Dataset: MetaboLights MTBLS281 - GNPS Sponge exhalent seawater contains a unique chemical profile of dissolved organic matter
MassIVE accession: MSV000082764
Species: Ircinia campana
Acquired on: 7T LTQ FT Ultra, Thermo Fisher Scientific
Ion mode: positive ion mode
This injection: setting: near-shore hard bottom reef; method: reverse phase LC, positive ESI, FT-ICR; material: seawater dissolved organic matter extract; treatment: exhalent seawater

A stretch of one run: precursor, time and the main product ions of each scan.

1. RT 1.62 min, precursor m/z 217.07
mass	Relative
143.036	64
155.108	164
161.102	75
171.186	143
173.132	216
174.058	88
175.060	219
175.932	152
181.102	132
184.983	105
189.103	557
199.013	999
199.928	103
202.132	97

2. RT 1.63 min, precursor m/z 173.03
mass	Relative
89.056	36
98.944	55
113.008	97
114.095	53
115.970	126
116.975	55
127.081	80
130.109	263
131.050	90
131.913	999
141.108	75
144.964	97
153.968	63
154.927	551

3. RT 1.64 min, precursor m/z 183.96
mass	Relative
123.911	365
125.079	118
125.951	76
128.011	128
138.087	134
139.949	71
142.007	999
142.826	552
152.077	112
156.082	142
165.047	345
165.990	947
166.982	93
174.191	316

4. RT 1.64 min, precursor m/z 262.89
mass	Relative
142.846	54
164.855	999
201.109	31
203.042	87
206.060	31
217.130	85
218.049	46
220.064	87
221.100	69
229.936	31
235.106	35
244.069	236
244.982	647
253.756	37

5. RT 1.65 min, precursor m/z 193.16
mass	Relative
97.913	14
98.998	12
116.108	13
117.061	24
147.087	16
148.993	12
150.984	27
156.098	20
157.071	118
164.977	28
174.089	191
175.113	999

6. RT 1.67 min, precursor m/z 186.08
mass	Relative
59.932	33
97.882	29
125.912	269
126.898	95
137.922	73
139.992	85
141.959	80
143.962	227
150.045	33
154.102	31
156.000	36
157.976	48
167.985	999
176.956	42

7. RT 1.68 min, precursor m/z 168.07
mass	Relative
97.956	47
107.924	26
109.079	19
112.049	14
122.144	35
122.945	18
123.942	47
124.894	29
125.958	999
126.934	88
138.041	62
140.043	119
149.978	427
151.073	25

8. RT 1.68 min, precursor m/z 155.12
mass	Relative
72.938	365
85.071	54
94.907	137
96.016	57
98.971	63
108.999	350
110.976	70
112.031	52
113.010	230
122.911	73
127.063	286
136.970	999
138.120	149
146.159	59

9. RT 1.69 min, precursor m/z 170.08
mass	Relative
81.976	29
109.895	113
110.974	131
111.912	29
113.971	30
123.936	140
124.995	34
125.982	84
127.977	713
138.008	43
142.005	104
151.941	999
152.930	59
161.051	32

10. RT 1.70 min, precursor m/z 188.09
mass	Relative
59.957	71
84.043	152
114.028	83
125.921	357
128.050	188
129.147	52
142.007	233
143.952	60
146.041	222
156.089	123
160.096	109
161.102	66
170.031	999
171.032	162

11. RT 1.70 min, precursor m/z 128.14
mass	Relative
59.023	22
68.009	22
81.944	104
82.967	524
83.966	130
84.916	54
85.900	496
86.921	22
97.925	36
99.045	26
99.933	275
100.858	98
109.889	999
110.948	764

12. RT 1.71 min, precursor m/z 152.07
mass	Relative
69.914	24
81.956	34
83.008	222
96.066	68
107.951	35
109.009	62
109.944	999
110.931	895
123.941	369
125.044	47
128.984	62
130.959	43
133.971	554
135.181	183
